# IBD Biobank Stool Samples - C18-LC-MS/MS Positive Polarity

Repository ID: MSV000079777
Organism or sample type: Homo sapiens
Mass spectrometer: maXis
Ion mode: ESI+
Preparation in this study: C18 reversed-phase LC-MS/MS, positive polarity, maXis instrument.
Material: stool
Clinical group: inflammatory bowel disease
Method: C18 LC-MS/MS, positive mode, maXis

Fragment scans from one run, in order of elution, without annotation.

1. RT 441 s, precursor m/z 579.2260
110.0604 [77] | 153.0654 [87] | 159.1196 [74] | 162.1133 [122] | 175.1026 [77] | 207.1151 [86] | 225.1472 [97] | 233.1993 [81] | 235.1217 [87] | 241.0811 [75] | 255.8335 [98] | 289.1541 [128] | 313.0428 [85] | 314.8919 [93] | 343.2089 [78] | 345.1514 [85] | 349.9130 [74] | 352.9948 [87] | 353.2712 [78] | 355.2525 [85] | 360.2431 [81] | 369.0681 [89] | 370.8497 [82] | 399.1725 [86] | 431.2080 [82] | 432.1662 [97] | 451.2187 [86] | 465.1543 [89] | 471.2343 [83] | 480.6879 [96] | 514.0040 [82] | 515.2679 [102] | 522.7487 [89] | 534.1915 [82] | 576.7915 [82] | 579.2308 [1000]

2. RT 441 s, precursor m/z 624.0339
331.9546 [24] | 393.9707 [34] | 413.9769 [40] | 415.9722 [29] | 455.9880 [26] | 475.9932 [46] | 477.9887 [87] | 540.0040 [178] | 558.0172 [65] | 622.0293 [1000] | 624.0359 [21]

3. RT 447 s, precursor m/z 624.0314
331.9521 [22] | 393.9689 [41] | 413.9787 [31] | 415.9702 [21] | 455.9840 [28] | 475.9948 [40] | 477.9901 [48] | 540.0049 [132] | 541.0051 [27] | 558.0182 [53] | 622.0280 [1000] | 624.0349 [31]

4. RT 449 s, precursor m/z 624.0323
331.9527 [33] | 393.9703 [51] | 413.9768 [29] | 415.9720 [27] | 455.9889 [23] | 475.9934 [37] | 477.9877 [69] | 540.0044 [161] | 558.0160 [35] | 622.0290 [1000] | 624.0332 [28]

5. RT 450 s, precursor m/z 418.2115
94.1314 [103] | 95.0865 [126] | 109.0596 [111] | 128.0670 [109] | 129.0519 [104] | 130.0651 [1000] | 131.0659 [151] | 133.0980 [99] | 137.1297 [99] | 146.0839 [113] | 146.9959 [111] | 165.0945 [101] | 174.0907 [141] | 185.1324 [98] | 186.9163 [114] | 194.0931 [99] | 213.1630 [98] | 215.0419 [101] | 229.1309 [323] | 230.1419 [136] | 238.0843 [144] | 239.1836 [136] | 244.9603 [109] | 249.1314 [111] | 289.1546 [711] | 290.1591 [229] | 301.1555 [459] | 301.2029 [111] | 302.1550 [386] | 330.1730 [99] | 331.2214 [148] | 335.2271 [111] | 337.2062 [126] | 356.2924 [113] | 365.2591 [113] | 370.9146 [101]

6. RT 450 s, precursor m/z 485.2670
84.9920 [62] | 103.0399 [55] | 104.0412 [59] | 119.0710 [71] | 162.1124 [1000] | 163.1163 [104] | 170.1254 [60] | 178.1461 [55] | 210.0835 [59] | 222.0797 [54] | 222.8920 [58] | 235.1277 [53] | 242.1284 [53] | 245.1223 [59] | 250.1014 [123] | 250.9481 [58] | 260.9424 [54] | 289.1517 [53] | 292.0387 [62] | 310.1237 [108] | 324.1602 [61] | 331.2156 [56] | 335.0015 [53] | 341.2369 [76] | 352.1687 [137] | 352.6735 [62] | 353.0955 [63] | 353.1773 [91] | 378.1519 [163] | 386.7763 [54] | 404.1840 [54] | 405.1290 [78] | 426.1935 [100] | 442.2531 [56] | 445.2199 [88] | 448.1710 [53]

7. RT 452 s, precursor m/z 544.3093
102.0939 [112] | 154.0481 [162] | 159.1131 [103] | 161.1318 [172] | 162.1116 [1000] | 163.1155 [138] | 166.0947 [99] | 213.0875 [99] | 213.1630 [134] | 225.0428 [96] | 249.0404 [94] | 297.1836 [97] | 301.1518 [100] | 305.1136 [102] | 338.2499 [174] | 341.1911 [121] | 355.1752 [107] | 355.2498 [96] | 430.2219 [96] | 443.1941 [165] | 447.2395 [159] | 448.2423 [122] | 459.7026 [100] | 463.2085 [180] | 465.2482 [143] | 469.2728 [99] | 483.2579 [100] | 485.1475 [96] | 485.2260 [177] | 486.2199 [147] | 490.2859 [265] | 491.2957 [172] | 510.0905 [100] | 527.3578 [137] | 528.1340 [100] | 542.2649 [96]

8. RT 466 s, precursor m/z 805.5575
99.0976 [28] | 213.7759 [22] | 242.2244 [21] | 355.2608 [33] | 357.2845 [25] | 373.2746 [28] | 391.2897 [29] | 413.2656 [1000] | 413.7392 [20] | 414.2682 [351] | 415.2789 [637] | 416.2844 [146] | 417.1819 [22] | 417.2894 [53] | 447.2473 [30] | 509.3202 [20] | 578.3489 [20] | 607.8564 [22] | 733.3898 [23]

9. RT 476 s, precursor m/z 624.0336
393.9704 [48] | 413.9778 [35] | 415.9716 [23] | 455.9832 [26] | 475.9908 [44] | 477.9895 [58] | 540.0074 [145] | 541.0066 [27] | 558.0151 [51] | 622.0297 [1000] | 624.0347 [34]

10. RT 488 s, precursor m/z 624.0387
331.9505 [26] | 393.9678 [48] | 413.9757 [22] | 415.9725 [21] | 455.9870 [35] | 475.9950 [22] | 477.9902 [55] | 540.0049 [116] | 558.0148 [37] | 622.0286 [1000] | 624.0306 [38]

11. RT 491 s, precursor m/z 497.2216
145.0976 [44] | 147.1177 [51] | 161.1279 [75] | 175.1453 [57] | 184.0714 [66] | 203.1809 [46] | 221.1539 [48] | 262.1039 [55] | 276.1151 [52] | 277.1237 [63] | 278.1312 [376] | 279.1334 [51] | 291.1398 [86] | 297.0643 [49] | 299.1475 [46] | 304.1134 [188] | 305.1073 [51] | 332.1797 [70] | 337.1394 [55] | 357.2760 [57] | 358.1596 [68] | 360.1755 [166] | 361.1747 [45] | 378.1858 [1000] | 379.1888 [274] | 379.2458 [48] | 380.1906 [60] | 386.1544 [67] | 395.2311 [91] | 404.1656 [572] | 405.1699 [333] | 406.1634 [69] | 431.2446 [58] | 449.2611 [169] | 473.1529 [49] | 497.2213 [401]

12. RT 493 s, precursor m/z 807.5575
161.1295 [26] | 357.2712 [393] | 358.2743 [106] | 359.2789 [30] | 415.2739 [1000] | 415.3352 [21] | 416.2768 [316] | 417.2768 [71] | 431.2353 [49] | 432.2376 [27] | 433.2833 [156] | 434.2865 [41] | 449.2468 [146] | 450.2512 [57] | 467.2535 [30] | 787.4985 [29] | 788.4984 [21] | 805.5118 [42]

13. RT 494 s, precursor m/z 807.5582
181.1138 [27] | 195.1335 [24] | 357.2719 [305] | 358.2735 [96] | 359.2777 [23] | 415.2729 [1000] | 416.2755 [306] | 417.2788 [27] | 431.2401 [32] | 432.2407 [26] | 433.2824 [174] | 434.2856 [48] | 449.2475 [111] | 450.2533 [54] | 770.5129 [26] | 787.5049 [33] | 805.5109 [36]

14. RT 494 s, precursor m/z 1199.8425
357.2706 [86] | 358.2755 [24] | 415.2740 [1000] | 416.2763 [278] | 417.2803 [59] | 433.2835 [165] | 434.2857 [50] | 807.5570 [40]

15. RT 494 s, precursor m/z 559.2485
119.0863 [88] | 140.0734 [82] | 238.0954 [92] | 250.0973 [725] | 251.1010 [186] | 275.2014 [80] | 276.1147 [151] | 277.1276 [114] | 279.1369 [109] | 290.1208 [85] | 292.1425 [558] | 293.1459 [333] | 306.1204 [115] | 336.1370 [82] | 358.2737 [83] | 362.1483 [195] | 380.1568 [158] | 398.1652 [163] | 404.1872 [93] | 406.1332 [103] | 412.1763 [85] | 414.2387 [93] | 418.1501 [82] | 422.2045 [235] | 423.2076 [140] | 424.1423 [181] | 431.2438 [87] | 432.2368 [82] | 440.2132 [1000] | 441.2177 [542] | 443.2155 [85] | 448.1714 [87] | 449.2498 [111] | 466.1935 [151] | 467.1982 [134] | 559.2534 [151]

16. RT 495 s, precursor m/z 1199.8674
357.2787 [73] | 358.2804 [30] | 415.2819 [1000] | 416.2855 [354] | 417.2871 [42] | 433.2924 [202] | 434.2928 [62] | 807.5733 [65] | 808.5849 [27]

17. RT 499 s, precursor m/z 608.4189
107.0857 [43] | 133.0991 [42] | 147.1155 [48] | 149.1299 [57] | 161.1335 [59] | 163.1461 [65] | 175.1450 [85] | 181.1227 [73] | 195.1394 [72] | 207.1388 [60] | 221.1531 [65] | 229.1961 [50] | 247.1670 [98] | 249.1841 [46] | 261.1858 [49] | 263.2007 [43] | 275.2025 [50] | 276.2037 [41] | 339.2673 [85] | 357.2770 [1000] | 358.2800 [269] | 359.2852 [79] | 394.2622 [45] | 403.2683 [43] | 403.7567 [41] | 412.2731 [57] | 412.7668 [49] | 413.2351 [174] | 431.2459 [517] | 432.2487 [87] | 433.2479 [55] | 449.2561 [590] | 450.2631 [119] | 467.2650 [236] | 468.2695 [63] | 469.2823 [45]

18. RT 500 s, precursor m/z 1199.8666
415.2823 [1000] | 416.2847 [264] | 417.2877 [46] | 433.2919 [109] | 434.2953 [29] | 807.5736 [146] | 808.5756 [76] | 809.5790 [23]

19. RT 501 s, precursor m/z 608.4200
135.1155 [48] | 161.1325 [50] | 175.1452 [47] | 181.1214 [77] | 193.1197 [45] | 201.1628 [45] | 203.1780 [43] | 211.1448 [58] | 215.1799 [67] | 217.1960 [61] | 221.1529 [98] | 229.1943 [101] | 235.1706 [46] | 247.1670 [76] | 249.1812 [58] | 261.1831 [45] | 275.1995 [67] | 276.2019 [51] | 297.2551 [52] | 339.2700 [84] | 357.2786 [1000] | 358.2816 [206] | 359.2828 [57] | 403.2778 [48] | 403.7661 [78] | 412.2744 [43] | 413.2355 [143] | 414.2384 [54] | 422.2693 [47] | 431.2445 [522] | 432.2485 [133] | 449.2577 [528] | 450.2591 [148] | 451.2603 [80] | 467.2674 [200] | 468.2729 [116]

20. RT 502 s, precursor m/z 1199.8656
413.2658 [52] | 415.2814 [1000] | 416.2854 [243] | 417.2865 [37] | 433.2907 [113] | 434.2968 [28] | 807.5726 [120] | 808.5760 [76] | 809.5792 [28]

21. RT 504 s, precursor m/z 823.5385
155.0812 [139] | 157.0952 [137] | 161.1251 [154] | 169.0539 [159] | 204.0798 [137] | 247.1683 [141] | 294.2238 [150] | 335.2164 [143] | 351.1822 [139] | 357.2756 [211] | 372.7278 [148] | 373.1578 [146] | 392.2570 [204] | 412.2122 [143] | 413.2661 [217] | 429.2298 [437] | 430.2383 [202] | 431.2459 [1000] | 432.2590 [167] | 433.2655 [417] | 434.1931 [189] | 447.2375 [831] | 447.3217 [143] | 448.2423 [241] | 449.2543 [644] | 450.2647 [270] | 451.2582 [180] | 467.2710 [537] | 468.2678 [361] | 491.2086 [161] | 591.8723 [141] | 598.3621 [215] | 609.3768 [239] | 653.1339 [146] | 821.5110 [254] | 823.5416 [763]

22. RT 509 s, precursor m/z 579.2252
49.0488 [69] | 126.0507 [79] | 140.0675 [202] | 159.0919 [101] | 161.1396 [70] | 198.0848 [84] | 205.1087 [112] | 275.2126 [73] | 276.1103 [69] | 280.2311 [77] | 290.1535 [70] | 295.1862 [75] | 298.2678 [72] | 299.1679 [94] | 318.1263 [101] | 320.1519 [77] | 329.6572 [85] | 333.0003 [76] | 338.1161 [70] | 415.2829 [150] | 416.2769 [70] | 431.2472 [93] | 449.2453 [112] | 465.3333 [90] | 467.1832 [75] | 467.2664 [104] | 485.2270 [77] | 491.2111 [101] | 496.1554 [76] | 501.2112 [70] | 503.2920 [70] | 509.3117 [69] | 548.7141 [75] | 561.2081 [300] | 562.2096 [111] | 579.2274 [1000]

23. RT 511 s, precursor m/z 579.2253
165.0207 [96] | 177.1263 [89] | 182.1266 [86] | 187.1150 [90] | 189.1270 [104] | 276.1930 [121] | 285.1237 [93] | 288.9662 [90] | 310.9399 [93] | 319.1355 [156] | 319.1994 [98] | 344.2032 [117] | 357.2761 [173] | 358.2866 [95] | 362.1057 [93] | 367.1881 [87] | 392.0328 [90] | 394.4175 [96] | 413.2299 [90] | 415.0907 [98] | 421.1550 [90] | 421.2978 [95] | 424.2240 [107] | 432.2423 [123] | 438.8322 [95] | 444.1283 [161] | 448.1991 [89] | 449.2446 [108] | 470.1678 [151] | 473.3255 [89] | 517.2245 [98] | 561.2203 [292] | 562.2255 [130] | 563.2176 [89] | 577.3411 [87] | 579.2255 [1000]

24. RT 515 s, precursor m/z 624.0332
290.9264 [21] | 331.9547 [32] | 393.9713 [28] | 413.9784 [31] | 455.9835 [23] | 475.9936 [39] | 477.9899 [61] | 540.0054 [156] | 541.0063 [27] | 558.0172 [63] | 622.0291 [1000] | 624.0315 [33]

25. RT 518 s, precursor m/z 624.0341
289.9395 [20] | 331.9513 [25] | 393.9685 [32] | 415.9698 [22] | 455.9872 [26] | 475.9936 [29] | 477.9883 [76] | 540.0056 [140] | 558.0163 [51] | 622.0290 [1000] | 624.0350 [31]

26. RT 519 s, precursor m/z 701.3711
109.1033 [45] | 119.0776 [42] | 137.1554 [43] | 155.0713 [42] | 177.1157 [49] | 184.0739 [46] | 220.1084 [52] | 248.7239 [52] | 259.2020 [45] | 262.0345 [58] | 277.2144 [58] | 278.1419 [59] | 282.9828 [46] | 331.8658 [48] | 332.0649 [42] | 336.9400 [46] | 349.1031 [49] | 355.2018 [46] | 359.1670 [45] | 359.6855 [45] | 360.1904 [52] | 378.8932 [45] | 395.0176 [52] | 397.0905 [44] | 435.3167 [43] | 443.0103 [44] | 454.2302 [62] | 473.2777 [48] | 539.3203 [194] | 540.3182 [71] | 571.1391 [45] | 621.9931 [62] | 639.2186 [46] | 644.0099 [49] | 698.7441 [49] | 701.3705 [1000]

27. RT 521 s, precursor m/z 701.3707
97.0249 [69] | 112.1135 [69] | 131.0900 [75] | 162.0339 [71] | 199.0341 [66] | 201.1259 [81] | 208.1261 [71] | 209.0390 [88] | 217.2483 [75] | 226.0310 [71] | 314.0494 [76] | 333.9764 [74] | 343.1233 [82] | 357.0547 [96] | 358.1071 [69] | 359.1748 [92] | 360.0922 [82] | 361.0849 [88] | 365.2023 [66] | 373.0463 [106] | 398.1169 [98] | 433.1626 [66] | 434.1726 [86] | 460.1974 [72] | 463.6578 [70] | 510.8780 [74] | 511.7545 [71] | 517.1466 [89] | 520.0799 [70] | 539.3127 [107] | 553.1646 [75] | 603.8347 [83] | 609.6760 [69] | 644.0083 [75] | 699.4984 [83] | 701.3729 [1000]

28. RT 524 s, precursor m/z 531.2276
173.1254 [82] | 174.0898 [107] | 247.0902 [85] | 249.1098 [147] | 250.1059 [136] | 251.1209 [160] | 277.1020 [282] | 278.1016 [107] | 280.0746 [88] | 292.0695 [104] | 294.1263 [220] | 306.0944 [89] | 308.1398 [102] | 318.1008 [102] | 332.1509 [167] | 333.1632 [112] | 334.1185 [111] | 336.1457 [105] | 348.1754 [174] | 349.1812 [98] | 350.1890 [128] | 351.1487 [89] | 362.1180 [510] | 363.1208 [150] | 376.1682 [289] | 377.1687 [106] | 378.1770 [106] | 379.1184 [110] | 380.1285 [125] | 381.1239 [87] | 394.1809 [1000] | 395.1789 [324] | 396.1909 [85] | 467.2129 [111] | 469.2061 [100] | 485.2202 [86]

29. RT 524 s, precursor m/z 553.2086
106.0296 [93] | 124.0375 [497] | 149.9898 [96] | 203.0248 [99] | 203.0871 [113] | 223.1267 [104] | 241.2139 [97] | 243.1131 [91] | 281.1834 [93] | 283.0163 [99] | 324.7992 [110] | 325.6918 [104] | 328.8923 [91] | 337.1626 [119] | 359.0482 [119] | 375.1220 [419] | 376.1424 [93] | 401.1489 [143] | 402.1100 [702] | 403.1097 [259] | 414.2967 [103] | 418.1755 [188] | 419.1841 [190] | 425.3341 [106] | 426.0969 [103] | 436.0345 [101] | 451.0204 [93] | 451.1386 [131] | 467.1528 [93] | 492.1404 [149] | 510.1554 [1000] | 511.1602 [648] | 512.1654 [101] | 519.1954 [101] | 550.3120 [116] | 553.2073 [384]

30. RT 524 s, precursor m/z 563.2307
105.0697 [89] | 134.1044 [92] | 150.1286 [84] | 155.0663 [89] | 156.0357 [86] | 160.1167 [98] | 166.0922 [104] | 175.9483 [77] | 198.1490 [99] | 227.1441 [74] | 240.0515 [84] | 244.1246 [80] | 280.1245 [90] | 285.1302 [83] | 328.1033 [90] | 337.1407 [105] | 337.2283 [87] | 345.1774 [101] | 357.2389 [78] | 365.1378 [77] | 369.1560 [93] | 370.8805 [80] | 379.9270 [78] | 381.2105 [99] | 421.9833 [92] | 422.1793 [113] | 431.4641 [101] | 448.2891 [84] | 451.1049 [90] | 458.8766 [77] | 475.2164 [107] | 475.3166 [96] | 504.2460 [105] | 513.2032 [87] | 522.2719 [80] | 563.2305 [1000]

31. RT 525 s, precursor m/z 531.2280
100.0759 [66] | 109.0452 [79] | 249.1053 [169] | 251.1228 [107] | 277.1010 [569] | 278.1058 [144] | 279.1167 [147] | 280.0772 [136] | 292.0775 [62] | 294.1293 [311] | 294.1705 [70] | 295.1301 [70] | 308.1421 [80] | 318.0912 [71] | 332.1408 [209] | 334.1233 [104] | 336.1363 [114] | 348.1740 [254] | 350.1927 [107] | 352.1332 [75] | 362.1154 [445] | 363.1221 [166] | 376.1708 [509] | 377.1764 [101] | 378.1839 [141] | 379.1936 [64] | 380.1268 [228] | 381.1310 [63] | 394.1804 [1000] | 395.1841 [268] | 396.1919 [99] | 397.1322 [63] | 409.1652 [65] | 467.2037 [70] | 471.1667 [72] | 489.1747 [131]

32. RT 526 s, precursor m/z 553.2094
119.0473 [71] | 124.0368 [84] | 130.9990 [61] | 131.0354 [70] | 152.9007 [66] | 167.0877 [61] | 184.9271 [65] | 202.1224 [61] | 213.1313 [76] | 215.1471 [71] | 300.0589 [74] | 311.2870 [68] | 338.7230 [72] | 355.2131 [71] | 358.0773 [89] | 371.0286 [68] | 371.9762 [83] | 375.1255 [290] | 376.9805 [75] | 392.1154 [66] | 402.1085 [602] | 403.1108 [213] | 408.6806 [63] | 417.1577 [61] | 418.1815 [218] | 419.1810 [77] | 423.1049 [105] | 473.1654 [62] | 492.1455 [70] | 509.1859 [74] | 510.1539 [1000] | 511.1560 [465] | 512.1607 [106] | 519.1973 [137] | 526.2680 [70] | 553.2105 [454]

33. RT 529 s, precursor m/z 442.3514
95.0836 [96] | 103.0360 [140] | 109.1032 [175] | 117.0710 [106] | 119.0840 [160] | 123.0793 [111] | 124.1253 [155] | 124.9393 [120] | 144.0997 [224] | 145.0484 [295] | 151.1357 [109] | 163.1476 [163] | 165.0916 [109] | 179.0302 [112] | 192.9428 [96] | 201.0836 [97] | 204.1216 [104] | 207.8279 [102] | 218.9626 [109] | 219.2034 [97] | 233.1325 [106] | 234.9174 [104] | 239.0637 [111] | 250.9418 [101] | 254.9853 [119] | 280.2041 [96] | 305.1114 [96] | 324.2439 [106] | 334.8851 [97] | 339.2167 [99] | 341.2362 [111] | 347.1149 [97] | 361.2812 [157] | 368.0910 [112] | 375.0606 [107] | 442.3523 [1000]

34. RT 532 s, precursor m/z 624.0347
125.9929 [24] | 289.9424 [20] | 351.9589 [26] | 393.9680 [49] | 413.9724 [25] | 415.9719 [30] | 455.9916 [31] | 475.9925 [52] | 477.9899 [63] | 540.0035 [188] | 558.0158 [36] | 622.0291 [1000]

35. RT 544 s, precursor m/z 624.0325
331.9536 [33] | 413.9765 [35] | 415.9717 [24] | 455.9861 [40] | 475.9920 [24] | 477.9888 [53] | 540.0032 [154] | 558.0153 [44] | 622.0294 [1000] | 624.0353 [27]

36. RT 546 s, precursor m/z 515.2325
100.0743 [76] | 123.0249 [72] | 249.1082 [168] | 250.1086 [75] | 251.1221 [493] | 252.1251 [140] | 277.1013 [560] | 278.1042 [220] | 279.1170 [165] | 280.0745 [193] | 294.1281 [326] | 306.0935 [70] | 306.1280 [79] | 308.1415 [91] | 318.0911 [146] | 318.1246 [66] | 332.1433 [117] | 334.1247 [160] | 334.1597 [99] | 336.1363 [126] | 348.1747 [236] | 349.1780 [96] | 350.1903 [114] | 352.1346 [65] | 362.1175 [416] | 363.1218 [135] | 376.1707 [417] | 377.1726 [129] | 378.1850 [185] | 379.1200 [334] | 379.1904 [89] | 380.1269 [230] | 394.1804 [1000] | 395.1833 [349] | 396.1899 [80] | 397.1320 [109]

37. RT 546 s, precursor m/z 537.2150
402.1090 [248] | 403.1140 [55] | 407.1147 [55] | 408.1210 [37] | 417.1684 [35] | 418.1768 [74] | 422.1425 [28] | 435.1522 [28] | 494.1604 [1000] | 494.2204 [24] | 495.1660 [492] | 495.2240 [34] | 496.1676 [82] | 537.2145 [313]

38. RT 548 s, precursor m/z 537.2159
393.1026 [32] | 402.1109 [277] | 403.1131 [65] | 407.1160 [34] | 408.1197 [61] | 417.1732 [41] | 418.1753 [55] | 422.1408 [32] | 428.1579 [31] | 435.1482 [28] | 494.1608 [1000] | 494.2640 [25] | 495.1660 [389] | 496.1686 [65] | 537.2131 [366]

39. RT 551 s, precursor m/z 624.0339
351.9607 [24] | 393.9718 [35] | 413.9811 [45] | 455.9871 [56] | 475.9930 [48] | 477.9859 [46] | 540.0067 [141] | 541.0084 [21] | 558.0148 [43] | 622.0290 [1000] | 622.1328 [26] | 624.0335 [27]

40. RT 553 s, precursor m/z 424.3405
93.0680 [114] | 95.0852 [191] | 103.0381 [122] | 109.1003 [124] | 116.0325 [112] | 135.1249 [205] | 137.1392 [114] | 144.1006 [180] | 147.1165 [182] | 151.1142 [103] | 153.0655 [152] | 153.1294 [159] | 154.9426 [110] | 160.0111 [124] | 162.1184 [136] | 168.0501 [110] | 175.1504 [117] | 179.1824 [103] | 185.1434 [110] | 190.1315 [107] | 190.9986 [110] | 194.0877 [124] | 196.1117 [128] | 222.9754 [124] | 223.0258 [126] | 227.1224 [101] | 291.1293 [101] | 295.1941 [220] | 301.1002 [126] | 303.0689 [103] | 305.1244 [121] | 311.1829 [122] | 317.3589 [103] | 323.2285 [108] | 331.2140 [187] | 424.3418 [1000]
